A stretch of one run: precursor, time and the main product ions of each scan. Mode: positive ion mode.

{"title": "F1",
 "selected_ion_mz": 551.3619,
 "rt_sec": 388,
 "peak_list": [[89.0516, 14], [89.0653, 8], [117.0924, 11], [139.1141, 9], [167.1113, 9], [177.1141, 12], [217.9765, 14], [221.1343, 9], [239.0224, 11], [277.8621, 15], [290.9076, 11], [294.1081, 10], [313.0603, 11], [321.1218, 17], [397.2675, 15], [415.2478, 8], [428.8539, 12], [465.2538, 17], [468.4752, 17], [475.3305, 9], [477.8058, 15], [489.8040, 10], [491.3139, 9], [494.7762, 14], [528.7906, 9], [532.7762, 13], [548.3374, 15], [549.3383, 100]]}

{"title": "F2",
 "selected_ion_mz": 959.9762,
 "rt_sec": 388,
 "peak_list": [[102.0631, 6], [167.0737, 5], [184.0377, 9], [283.2668, 4], [328.1935, 7], [428.2826, 4], [433.3074, 6], [498.2820, 7], [544.2631, 5], [643.3558, 4], [645.3119, 6], [650.7028, 4], [656.4125, 4], [683.6723, 6], [693.1582, 7], [703.3352, 7], [741.3255, 6], [742.5081, 6], [770.7063, 6], [802.0295, 4], [816.6109, 8], [819.4810, 4], [819.7819, 5], [830.9901, 5], [847.9842, 8], [956.5784, 5], [957.6298, 100], [957.7605, 5]]}

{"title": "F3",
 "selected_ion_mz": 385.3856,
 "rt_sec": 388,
 "peak_list": [[130.0504, 9], [171.1095, 4], [229.0752, 4], [290.9021, 4], [299.8969, 4], [322.3137, 4], [324.3269, 100], [325.3283, 17], [327.1574, 1], [337.8386, 5], [338.0521, 2], [338.8452, 3], [346.8833, 7], [350.8594, 3], [362.1896, 3], [367.2611, 3], [368.3880, 4], [368.8720, 3], [371.9992, 4], [375.3311, 4], [383.2702, 4], [383.3259, 1]]}

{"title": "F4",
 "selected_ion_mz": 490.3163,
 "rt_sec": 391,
 "peak_list": [[108.0713, 2], [133.0956, 2], [208.0499, 2], [211.0469, 3], [241.1145, 3], [255.1583, 3], [271.1360, 2], [294.1569, 2], [302.1174, 2], [319.9156, 2], [349.1476, 2], [391.2075, 2], [395.2119, 4], [395.7335, 3], [400.2655, 2], [404.7321, 2], [435.8275, 2], [443.2243, 2], [465.3459, 2], [466.2461, 5], [479.8240, 2], [487.2545, 3], [487.3027, 15], [487.8031, 13], [488.2999, 6], [488.3441, 2], [488.8074, 5], [490.3108, 100]]}

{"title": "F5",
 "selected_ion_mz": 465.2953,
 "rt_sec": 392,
 "peak_list": [[85.1018, 5], [89.0606, 5], [133.0858, 7], [169.1935, 5], [210.1111, 4], [222.1362, 4], [233.0675, 7], [260.9157, 5], [275.8505, 4], [277.1106, 5], [282.9054, 5], [289.1579, 4], [299.8973, 4], [306.1523, 6], [324.2044, 5], [338.2475, 5], [351.1552, 5], [371.3629, 4], [428.9367, 5], [429.6733, 5], [437.2396, 6], [443.2742, 13], [444.2899, 5], [446.8661, 10], [448.8531, 5], [457.3145, 7], [463.3111, 7], [465.2904, 100]]}

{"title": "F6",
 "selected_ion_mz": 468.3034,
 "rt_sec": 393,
 "peak_list": [[89.0613, 14], [177.1086, 10], [210.0484, 10], [247.0535, 9], [257.2498, 10], [257.2729, 13], [283.1692, 11], [286.0502, 9], [309.3004, 11], [321.1513, 11], [322.1087, 10], [358.8076, 11], [370.8769, 15], [372.3627, 12], [378.8545, 9], [380.9068, 19], [390.2970, 11], [390.3553, 9], [401.8359, 14], [410.2454, 10], [410.7549, 11], [446.8592, 10], [451.1991, 10], [451.3708, 12], [457.2989, 9], [461.0045, 9], [466.2847, 17], [468.2980, 100]]}

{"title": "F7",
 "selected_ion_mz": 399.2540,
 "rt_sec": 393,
 "peak_list": [[100.1215, 2], [111.1202, 1], [133.0878, 1], [166.9275, 1], [189.0426, 4], [196.0870, 2], [207.0536, 5], [231.0643, 2], [232.1255, 1], [233.0688, 7], [239.1521, 2], [241.1446, 2], [249.1140, 2], [277.0934, 5], [278.1083, 2], [290.6863, 2], [307.1711, 3], [311.1919, 2], [315.1559, 2], [318.8743, 2], [355.2270, 2], [377.2306, 3], [378.2386, 2], [389.1196, 2], [390.9856, 2], [393.2048, 2], [397.2385, 2], [399.2512, 100]]}

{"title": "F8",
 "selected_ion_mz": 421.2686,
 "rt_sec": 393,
 "peak_list": [[89.0595, 5], [100.1160, 3], [120.0799, 2], [177.1141, 4], [182.0244, 3], [189.0443, 5], [227.1112, 4], [233.0722, 9], [262.1234, 3], [269.1900, 3], [277.1010, 4], [281.0931, 3], [284.1412, 3], [302.2040, 3], [303.1690, 3], [314.3679, 2], [318.6945, 2], [329.1933, 5], [330.1859, 4], [338.1786, 3], [374.8387, 3], [399.7357, 2], [399.7965, 2], [405.1567, 2], [409.6792, 2], [413.2854, 3], [413.7817, 3], [421.2634, 100]]}

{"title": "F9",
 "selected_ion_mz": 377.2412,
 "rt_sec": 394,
 "peak_list": [[166.0895, 2], [189.0437, 3], [190.0450, 2], [207.0500, 2], [215.0571, 2], [219.0986, 2], [223.1387, 2], [227.0986, 2], [233.0667, 8], [234.0760, 2], [249.1179, 4], [249.9633, 2], [251.0786, 5], [259.0833, 3], [271.1347, 2], [277.0947, 6], [285.1664, 2], [287.1897, 4], [289.1886, 2], [290.0825, 2], [293.1413, 2], [321.1267, 5], [324.2086, 2], [349.8715, 2], [355.2243, 11], [365.1499, 3], [375.2494, 2], [377.2380, 100]]}

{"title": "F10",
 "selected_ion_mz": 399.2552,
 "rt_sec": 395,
 "peak_list": [[133.0826, 4], [159.1190, 6], [161.0613, 5], [166.9285, 6], [188.1128, 8], [189.0747, 7], [196.0848, 8], [207.0524, 11], [215.0572, 5], [223.9260, 5], [233.0654, 9], [252.0872, 4], [267.1849, 4], [295.3246, 4], [310.1805, 7], [321.1229, 9], [327.1928, 6], [333.7188, 6], [355.2231, 5], [369.1463, 4], [372.3777, 4], [374.3423, 7], [375.1961, 7], [375.6822, 5], [377.2013, 4], [378.8523, 6], [378.9249, 5], [399.2511, 100]]}

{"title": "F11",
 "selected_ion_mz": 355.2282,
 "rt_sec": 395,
 "peak_list": [[145.0144, 1], [161.0654, 1], [183.0809, 2], [189.0446, 2], [204.0859, 2], [205.0920, 2], [207.0540, 6], [227.0967, 1], [233.0723, 7], [245.1585, 3], [249.1211, 3], [251.0797, 5], [252.0838, 1], [269.1813, 3], [277.0977, 4], [295.1154, 1], [303.1261, 2], [321.1250, 3], [324.2183, 2], [332.0698, 2], [332.2212, 2], [333.2120, 5], [333.7118, 5], [334.2146, 2], [344.3706, 1], [347.1371, 3], [353.2196, 1], [355.2245, 100]]}

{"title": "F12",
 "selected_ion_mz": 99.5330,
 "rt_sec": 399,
 "peak_list": [[79.0173, 38], [88.0232, 100], [97.0325, 45]]}

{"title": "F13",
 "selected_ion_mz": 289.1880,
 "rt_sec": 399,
 "peak_list": [[103.0387, 3], [161.0650, 5], [183.0762, 14], [195.0557, 3], [204.8764, 4], [205.0909, 4], [207.0586, 9], [225.0635, 3], [233.0698, 11], [243.1622, 4], [251.0769, 4], [252.0828, 4], [267.1717, 9], [268.1636, 3], [277.1035, 3], [279.0960, 3], [287.1170, 4], [289.1853, 100]]}

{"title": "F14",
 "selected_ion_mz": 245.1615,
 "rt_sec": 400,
 "peak_list": [[124.0821, 5], [133.0920, 8], [139.0584, 14], [149.0109, 6], [160.0539, 6], [160.9288, 6], [161.0671, 20], [172.1260, 6], [189.0418, 13], [207.0520, 6], [221.1517, 10], [223.1473, 14], [224.1505, 5], [225.0612, 3], [225.1400, 1], [233.0668, 6], [239.9287, 5], [245.1583, 100]]}

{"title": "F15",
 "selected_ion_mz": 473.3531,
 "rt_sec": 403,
 "peak_list": [[205.2001, 37], [225.1600, 52], [231.1168, 61], [233.0695, 43], [251.0768, 41], [269.1035, 41], [270.9455, 32], [284.1494, 60], [317.8129, 41], [334.1421, 34], [351.0089, 39], [356.8806, 32], [374.8156, 33], [375.8080, 35], [386.2029, 32], [406.2984, 47], [433.2043, 33], [433.3574, 35], [437.8106, 29], [444.8263, 34], [447.8615, 32], [452.8734, 34], [453.3333, 31], [456.9008, 33], [466.2442, 47], [470.2778, 42], [471.2974, 30], [471.3399, 100]]}

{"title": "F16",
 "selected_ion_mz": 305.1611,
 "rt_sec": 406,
 "peak_list": [[240.8976, 95], [248.1033, 100], [274.8669, 73], [293.1656, 20]]}

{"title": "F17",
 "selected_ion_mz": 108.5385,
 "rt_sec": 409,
 "peak_list": [[79.0205, 100], [88.0242, 100], [97.0305, 71], [100.0348, 71], [100.9161, 12]]}

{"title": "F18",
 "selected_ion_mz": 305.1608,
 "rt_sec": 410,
 "peak_list": [[203.0273, 100], [217.0965, 56], [223.0976, 13], [247.1324, 63], [258.1556, 84], [263.1065, 37], [297.1671, 74]]}

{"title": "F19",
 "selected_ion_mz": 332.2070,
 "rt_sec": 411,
 "peak_list": [[97.0998, 12], [140.9980, 8], [154.0570, 3], [165.1313, 8], [181.0485, 7], [211.8044, 4], [213.0938, 11], [216.0142, 9], [241.0505, 10], [251.0783, 9], [252.8853, 8], [258.1809, 9], [263.0836, 8], [269.2464, 19], [277.8907, 4], [280.8288, 2], [283.2686, 8], [292.9029, 6], [294.2708, 6], [308.1126, 6], [308.9175, 7], [312.8924, 9], [313.2015, 9], [313.2941, 10], [314.8176, 2], [320.1142, 3], [328.1052, 2], [332.2027, 100]]}

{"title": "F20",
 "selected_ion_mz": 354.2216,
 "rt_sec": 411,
 "peak_list": [[99.1156, 26], [147.0790, 37], [179.1157, 27], [182.0773, 49], [189.0738, 38], [213.0934, 40], [218.9281, 29], [226.0950, 62], [237.0702, 47], [269.2450, 23], [272.8999, 47], [293.1056, 29], [295.8683, 46], [300.9523, 26], [301.8548, 24], [309.1401, 29], [313.3006, 29], [317.1467, 38], [325.2130, 58], [328.8753, 31], [331.3777, 38], [333.1872, 23], [336.9016, 25], [337.1261, 40], [337.3948, 44], [338.1125, 47], [352.2240, 68], [354.2173, 100]]}

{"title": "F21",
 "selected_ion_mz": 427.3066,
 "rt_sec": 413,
 "peak_list": [[165.1035, 60], [212.9134, 75], [218.1025, 24], [221.1715, 13], [227.0593, 72], [230.0532, 23], [239.0221, 48], [292.9028, 71], [307.1152, 80], [330.8853, 66], [338.8935, 69], [346.8578, 49], [352.1476, 11], [361.8496, 61], [367.1331, 100], [374.3521, 42], [387.0122, 92], [393.1741, 23], [395.4515, 22], [396.8529, 75], [400.8571, 28], [406.2542, 69], [408.1683, 54], [409.1919, 67], [414.9239, 34], [421.9897, 27], [424.7674, 82]]}

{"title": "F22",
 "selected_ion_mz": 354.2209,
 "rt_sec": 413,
 "peak_list": [[154.0570, 100], [161.1018, 48], [167.0261, 80], [203.1023, 57], [207.0469, 76], [219.0536, 64], [235.0872, 86], [236.8702, 17], [237.7369, 15], [237.7952, 14], [253.0622, 63], [263.0882, 79], [263.2421, 65], [284.2625, 81], [290.9069, 77], [292.0100, 83], [304.9851, 58], [310.9090, 79], [311.1047, 82], [324.3261, 57], [331.1785, 60], [333.2066, 36], [336.2985, 68], [337.2699, 66], [343.2111, 68]]}

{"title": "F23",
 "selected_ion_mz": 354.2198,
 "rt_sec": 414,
 "peak_list": [[95.0835, 23], [97.1033, 7], [117.0740, 11], [160.0585, 10], [176.0232, 9], [197.0908, 14], [203.0630, 13], [207.1739, 9], [218.0992, 15], [224.0070, 11], [226.0949, 13], [227.0618, 8], [227.1191, 13], [235.1004, 30], [241.0489, 10], [245.2253, 16], [249.0655, 15], [263.2344, 7], [283.2677, 5], [307.1075, 10], [309.9008, 11], [311.1844, 9], [311.9144, 16], [319.9391, 9], [337.2943, 12], [343.7262, 14], [349.2337, 9], [354.2182, 100]]}

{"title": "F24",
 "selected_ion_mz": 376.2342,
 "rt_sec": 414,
 "peak_list": [[133.0798, 5], [201.1715, 9], [203.0779, 11], [219.0564, 13], [227.0539, 9], [232.0614, 14], [245.0630, 9], [248.1039, 9], [257.1148, 11], [261.9130, 13], [271.9098, 6], [277.0605, 7], [280.2004, 7], [283.2684, 5], [309.2177, 6], [328.8481, 6], [347.2172, 7], [357.0579, 9], [359.2786, 4], [365.1555, 6], [368.8687, 10], [374.2143, 9], [376.2296, 100]]}

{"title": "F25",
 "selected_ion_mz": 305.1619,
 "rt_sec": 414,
 "peak_list": [[173.1302, 7], [175.1821, 7], [220.9434, 5], [261.9109, 1], [265.9141, 5], [270.9261, 9], [305.1584, 100]]}

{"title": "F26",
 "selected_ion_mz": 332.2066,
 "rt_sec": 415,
 "peak_list": [[123.1202, 21], [176.0246, 15], [181.0296, 17], [189.0457, 23], [198.9122, 4], [205.0945, 7], [209.0510, 21], [209.8999, 4], [213.0892, 65], [237.0586, 14], [237.0832, 22], [241.9335, 5], [253.9163, 33], [266.9534, 13], [268.7862, 5], [269.2499, 13], [269.9850, 11], [270.1705, 6], [274.8965, 13], [283.2633, 17], [283.3280, 9], [284.2751, 14], [293.0967, 20], [308.8952, 16], [312.8781, 20], [317.9082, 16], [330.3434, 15], [332.2037, 100]]}

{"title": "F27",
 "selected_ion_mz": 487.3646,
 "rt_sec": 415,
 "peak_list": [[104.0702, 18], [107.0894, 9], [109.1031, 11], [133.0880, 14], [173.0100, 10], [184.0736, 10], [187.0303, 13], [210.1171, 15], [263.0385, 10], [282.9047, 9], [310.1534, 13], [317.1738, 11], [371.1361, 11], [379.3545, 11], [388.8138, 14], [398.1202, 12], [405.2075, 10], [419.9173, 20], [431.2359, 12], [451.4801, 9], [458.8202, 11], [463.1878, 13], [464.7927, 16], [464.8262, 20], [471.1402, 13], [477.3290, 10], [485.4852, 11], [487.3593, 100]]}

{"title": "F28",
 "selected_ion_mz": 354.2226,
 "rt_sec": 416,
 "peak_list": [[105.0725, 54], [145.0530, 74], [167.1843, 52], [182.0657, 75], [189.0413, 30], [204.0786, 61], [219.0572, 82], [222.9084, 32], [223.0462, 24], [226.0979, 46], [235.1031, 100], [243.0901, 20], [263.0815, 51], [284.2670, 41], [290.8967, 45], [298.3391, 17], [301.6883, 65], [307.1036, 63], [308.9092, 76], [323.1498, 48], [323.2230, 65], [331.2138, 37], [331.2958, 43], [338.8714, 36]]}

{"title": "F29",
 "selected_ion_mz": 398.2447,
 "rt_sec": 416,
 "peak_list": [[133.0871, 12], [166.0601, 17], [191.0807, 11], [210.1332, 13], [211.0876, 14], [219.0429, 2], [219.1177, 12], [259.0227, 10], [283.2550, 19], [286.8923, 8], [294.8190, 2], [296.2843, 8], [311.2901, 9], [320.9115, 13], [351.1218, 6], [361.1871, 7], [377.2074, 1], [382.0136, 15], [385.2172, 14], [394.6562, 11], [398.2444, 100]]}

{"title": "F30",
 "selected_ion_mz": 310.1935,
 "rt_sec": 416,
 "peak_list": [[81.0707, 15], [119.0388, 18], [157.0283, 19], [163.0918, 22], [191.0748, 100], [223.9382, 34], [233.0667, 40], [237.0635, 24], [252.0485, 16], [256.8817, 33], [261.8739, 20], [263.0801, 20], [264.0865, 15], [286.9755, 15], [287.0273, 4], [294.0436, 6], [299.8974, 28], [304.1793, 22], [307.1225, 11]]}

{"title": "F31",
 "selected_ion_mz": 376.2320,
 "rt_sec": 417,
 "peak_list": [[97.0990, 3], [177.1095, 8], [193.0451, 6], [207.0575, 4], [223.0535, 6], [226.0936, 8], [237.0706, 7], [241.1246, 6], [248.1047, 7], [257.1208, 7], [269.2505, 6], [276.0724, 2], [278.0924, 17], [283.2608, 18], [284.2701, 4], [290.8997, 9], [298.9113, 12], [317.1702, 6], [333.9494, 6], [341.2278, 8], [348.3193, 2], [352.1367, 8], [356.8776, 11], [360.3609, 9], [361.2227, 6], [376.2290, 100]]}

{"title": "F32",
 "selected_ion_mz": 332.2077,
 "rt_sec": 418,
 "peak_list": [[154.0599, 13], [213.0902, 90], [214.1157, 37], [258.2471, 33], [263.0871, 38], [281.0989, 44], [283.2606, 100], [284.2645, 23], [285.1714, 40], [303.2751, 32], [307.9185, 32], [308.1090, 13], [308.9090, 50], [311.1894, 56], [313.2084, 34], [313.3021, 30], [320.1831, 57], [324.6990, 40], [330.3412, 37]]}

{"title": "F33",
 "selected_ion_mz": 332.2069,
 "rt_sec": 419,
 "peak_list": [[95.0851, 11], [147.0505, 5], [159.8643, 11], [160.0572, 53], [174.0676, 22], [193.0382, 5], [198.0848, 13], [204.0879, 15], [207.1019, 10], [213.0903, 20], [233.0782, 10], [241.9339, 5], [263.0813, 8], [272.8884, 13], [284.2675, 9], [293.0881, 9], [303.1806, 21], [303.2054, 13], [304.1953, 12], [312.9268, 11], [317.0913, 12], [318.6764, 4], [332.2080, 100]]}

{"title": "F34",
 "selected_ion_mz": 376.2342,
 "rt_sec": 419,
 "peak_list": [[204.0819, 11], [222.2445, 8], [226.1008, 18], [237.0643, 6], [241.0639, 12], [246.8911, 3], [246.9546, 2], [247.0926, 2], [248.1152, 10], [253.3207, 4], [258.8600, 8], [263.0802, 9], [283.2721, 15], [301.1761, 22], [307.1265, 10], [313.8705, 7], [318.8717, 3], [323.1919, 9], [325.0126, 7], [331.2101, 8], [352.0862, 3], [357.2959, 8], [359.8641, 8], [361.6572, 12], [367.3781, 12], [368.1536, 10], [374.2198, 3], [376.2296, 100]]}

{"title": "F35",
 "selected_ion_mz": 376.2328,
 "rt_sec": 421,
 "peak_list": [[133.0854, 8], [159.1127, 4], [219.0496, 14], [239.0942, 9], [252.8714, 10], [257.1107, 8], [264.8902, 11], [278.9017, 7], [279.8885, 8], [283.2558, 8], [298.7056, 5], [300.3730, 3], [303.0064, 2], [308.9123, 7], [310.8833, 9], [313.6725, 10], [319.1456, 7], [332.9064, 6], [339.8690, 4], [354.2149, 10], [356.2147, 11], [356.2499, 10], [357.8639, 10], [369.2227, 6], [374.2974, 13], [376.2308, 100]]}

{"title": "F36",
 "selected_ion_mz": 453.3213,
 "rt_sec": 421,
 "peak_list": [[123.1157, 16], [133.0843, 23], [215.9062, 4], [235.1604, 14], [251.0779, 14], [283.0817, 10], [283.2419, 13], [295.2527, 25], [309.8770, 6], [313.3324, 6], [326.9562, 17], [359.9144, 16], [362.3711, 14], [370.3021, 12], [375.8740, 19], [395.6889, 15], [428.3287, 12], [433.3280, 7], [447.2769, 10], [453.3190, 100]]}

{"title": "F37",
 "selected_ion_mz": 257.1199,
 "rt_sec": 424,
 "peak_list": [[164.1071, 25], [168.1621, 9], [169.0366, 35], [177.0483, 56], [195.0560, 32], [202.0515, 30], [221.0665, 32], [222.0240, 36], [234.0471, 36], [235.1471, 62], [236.0275, 45], [236.0599, 26], [238.0603, 41], [239.0816, 28], [243.0113, 24], [244.0441, 32], [244.0852, 100], [248.1102, 45], [254.0702, 30], [254.1154, 9], [255.1118, 23]]}

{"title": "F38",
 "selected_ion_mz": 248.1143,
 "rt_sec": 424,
 "peak_list": [[85.1003, 90], [124.0854, 97], [131.0030, 100], [151.9793, 49], [181.0202, 75], [189.1099, 85], [195.1379, 92], [202.0510, 50], [203.9331, 18], [208.0330, 50], [214.1377, 81], [222.0450, 50], [229.0133, 61], [230.9312, 68], [238.0755, 55]]}

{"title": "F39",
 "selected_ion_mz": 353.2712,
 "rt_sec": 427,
 "peak_list": [[189.0753, 13], [207.0312, 10], [219.0576, 11], [226.0896, 7], [233.0667, 12], [251.0066, 15], [254.8715, 6], [290.8958, 10], [306.8716, 8], [310.9092, 8], [311.1893, 7], [332.3033, 11], [334.1962, 12], [344.0720, 12], [348.1584, 3], [351.2018, 13], [353.2663, 100]]}

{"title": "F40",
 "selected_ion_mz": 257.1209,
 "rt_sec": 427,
 "peak_list": [[89.0803, 52], [113.0578, 64], [171.0275, 23], [195.9066, 39], [198.0618, 25], [220.2195, 100], [223.1236, 15], [238.1589, 76], [240.0926, 37], [253.9349, 56], [255.2285, 39]]}

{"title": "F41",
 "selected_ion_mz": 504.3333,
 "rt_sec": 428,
 "peak_list": [[113.1424, 34], [143.1097, 27], [177.1132, 30], [245.8718, 26], [247.0873, 41], [263.0770, 25], [283.2631, 45], [284.2673, 27], [297.2797, 28], [321.1570, 29], [363.6706, 33], [368.8720, 37], [398.8636, 28], [405.8378, 31], [407.8576, 27], [423.9182, 29], [436.1681, 39], [459.2550, 33], [482.7933, 44], [486.7520, 44], [493.2945, 29], [501.3150, 63], [501.3569, 33], [501.3880, 36], [501.8233, 30], [502.3488, 63], [502.4084, 25], [504.3297, 100]]}

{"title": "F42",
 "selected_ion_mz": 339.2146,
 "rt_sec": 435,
 "peak_list": [[152.0570, 4], [163.0346, 3], [167.0648, 9], [175.0294, 3], [175.0621, 3], [176.0738, 4], [189.0427, 2], [189.0768, 4], [191.0412, 3], [191.0755, 3], [198.0871, 3], [207.0567, 3], [211.0931, 2], [219.0559, 4], [220.1013, 18], [239.0651, 3], [242.8950, 3], [251.0655, 3], [263.0830, 6], [277.0984, 3], [283.2661, 16], [284.2705, 4], [296.2922, 2], [307.1034, 4], [317.7003, 3], [318.7248, 3], [320.8730, 2], [339.2097, 100]]}

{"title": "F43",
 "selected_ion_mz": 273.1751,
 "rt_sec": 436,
 "peak_list": [[95.0835, 3], [109.0988, 5], [132.0432, 11], [142.0499, 5], [145.0204, 4], [154.0574, 73], [155.0629, 8], [163.0944, 3], [167.0193, 5], [175.0419, 4], [181.0407, 4], [181.0609, 4], [191.0447, 3], [203.1464, 5], [208.0521, 3], [215.9341, 2], [219.0513, 6], [219.1129, 4], [223.9209, 4], [237.0621, 12], [238.0648, 4], [251.1587, 14], [253.9119, 3], [260.1677, 4], [263.0771, 9], [263.8925, 3], [264.0837, 8], [273.1729, 100]]}

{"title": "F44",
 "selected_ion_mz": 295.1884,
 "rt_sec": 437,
 "peak_list": [[123.0359, 2], [139.0547, 4], [154.0556, 3], [163.0294, 5], [176.0712, 46], [177.0695, 3], [177.8994, 2], [178.0675, 3], [189.0416, 3], [205.0449, 3], [219.0563, 7], [220.0525, 2], [237.0637, 2], [251.0768, 5], [258.1627, 2], [263.0784, 17], [264.0831, 4], [266.9464, 2], [273.1747, 3], [274.1487, 4], [276.9368, 2], [278.8991, 2], [281.0912, 2], [283.2649, 7], [284.2740, 3], [289.9012, 2], [293.1435, 3], [295.1860, 100]]}

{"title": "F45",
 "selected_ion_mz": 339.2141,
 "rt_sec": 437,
 "peak_list": [[97.1009, 4], [145.0544, 8], [146.0485, 3], [152.0596, 4], [154.0555, 9], [167.0735, 6], [176.0730, 4], [189.0384, 4], [189.0799, 7], [220.0957, 5], [221.0975, 3], [233.0677, 5], [237.0518, 5], [251.0448, 4], [263.0805, 10], [264.0931, 3], [273.1762, 4], [276.8702, 3], [283.2599, 22], [284.2679, 3], [286.6959, 5], [287.2739, 3], [295.1082, 3], [307.1084, 6], [316.8828, 4], [337.2022, 9], [337.3574, 4], [339.2097, 100]]}

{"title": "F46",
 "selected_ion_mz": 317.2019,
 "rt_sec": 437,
 "peak_list": [[143.0814, 3], [145.0489, 4], [175.0312, 4], [175.0584, 3], [176.0643, 6], [189.0257, 2], [189.0809, 4], [193.0359, 2], [197.0738, 3], [198.0832, 33], [207.0613, 3], [219.0434, 3], [234.0797, 2], [237.0701, 6], [243.2166, 2], [254.8769, 4], [258.0547, 2], [263.0798, 13], [269.9187, 3], [281.1018, 2], [283.2625, 36], [284.2693, 4], [294.1805, 3], [301.1524, 5], [307.1064, 6], [308.1051, 3], [309.1057, 4], [317.1985, 100]]}

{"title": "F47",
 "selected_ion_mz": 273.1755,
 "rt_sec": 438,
 "peak_list": [[137.0685, 4], [141.0209, 5], [154.0562, 100], [154.1145, 1], [154.2032, 1], [155.0591, 6], [156.0546, 12], [163.0320, 5], [177.0215, 5], [193.0391, 6], [207.0614, 11], [219.0535, 10], [226.1170, 5], [233.0628, 5], [237.0664, 16], [245.0672, 4], [251.1593, 9], [262.0714, 5], [263.0806, 41]]}

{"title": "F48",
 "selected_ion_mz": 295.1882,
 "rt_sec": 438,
 "peak_list": [[99.1297, 4], [123.0370, 4], [154.0565, 9], [157.0145, 3], [167.0639, 9], [175.0297, 4], [175.0641, 4], [176.0721, 71], [177.0763, 6], [181.0347, 3], [189.0403, 6], [195.0533, 4], [199.0489, 3], [207.0288, 4], [217.8567, 4], [219.0556, 3], [226.9570, 5], [237.0636, 3], [254.2821, 3], [263.0812, 22], [264.0847, 4], [269.2592, 5], [273.1361, 2], [281.0925, 5], [283.2659, 25], [284.2700, 8], [289.0895, 6], [295.1842, 100]]}

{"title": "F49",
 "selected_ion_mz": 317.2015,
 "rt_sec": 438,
 "peak_list": [[167.0643, 4], [168.0723, 4], [175.0269, 2], [176.0672, 3], [189.0405, 3], [195.2023, 3], [198.0836, 29], [219.0336, 4], [219.0494, 5], [224.9308, 2], [229.0718, 3], [237.0603, 6], [239.2404, 4], [251.0561, 2], [263.0758, 6], [264.0972, 3], [275.9279, 4], [281.0948, 5], [281.1753, 4], [283.2599, 10], [284.2696, 3], [289.2071, 5], [295.1794, 4], [300.9254, 5], [303.1132, 2], [307.1009, 5], [315.1677, 3], [317.1982, 100]]}

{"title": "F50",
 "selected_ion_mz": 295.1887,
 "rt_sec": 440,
 "peak_list": [[95.0865, 32], [101.0099, 42], [167.0679, 24], [176.0702, 100], [189.0431, 9], [222.1555, 12], [263.0741, 36], [273.1759, 13], [276.9352, 35], [278.9241, 25], [283.2651, 43], [284.2615, 30], [293.2201, 31]]}

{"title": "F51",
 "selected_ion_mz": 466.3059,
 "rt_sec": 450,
 "peak_list": [[89.0554, 8], [90.0800, 9], [97.0996, 11], [107.0628, 9], [133.0788, 8], [145.0881, 11], [177.1161, 7], [181.0415, 9], [189.0409, 8], [249.2613, 8], [284.1761, 7], [299.1400, 7], [309.2814, 11], [311.2944, 47], [312.2985, 38], [315.8463, 7], [330.1649, 9], [330.6565, 7], [359.8685, 9], [377.1569, 10], [399.8540, 7], [402.8620, 10], [442.2854, 8], [446.8462, 11], [463.2948, 49], [463.7935, 100], [464.2925, 51], [464.7877, 18]]}

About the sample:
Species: Homo sapiens
MS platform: maXis
Extract: ethanol-water 1:1
Clinical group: healthy
Method: C18 reverse phase, ESI positive, maXis
Material: facial skin swab
Dataset: Shiseido skin samples
Keywords: skin, beauty products
Repository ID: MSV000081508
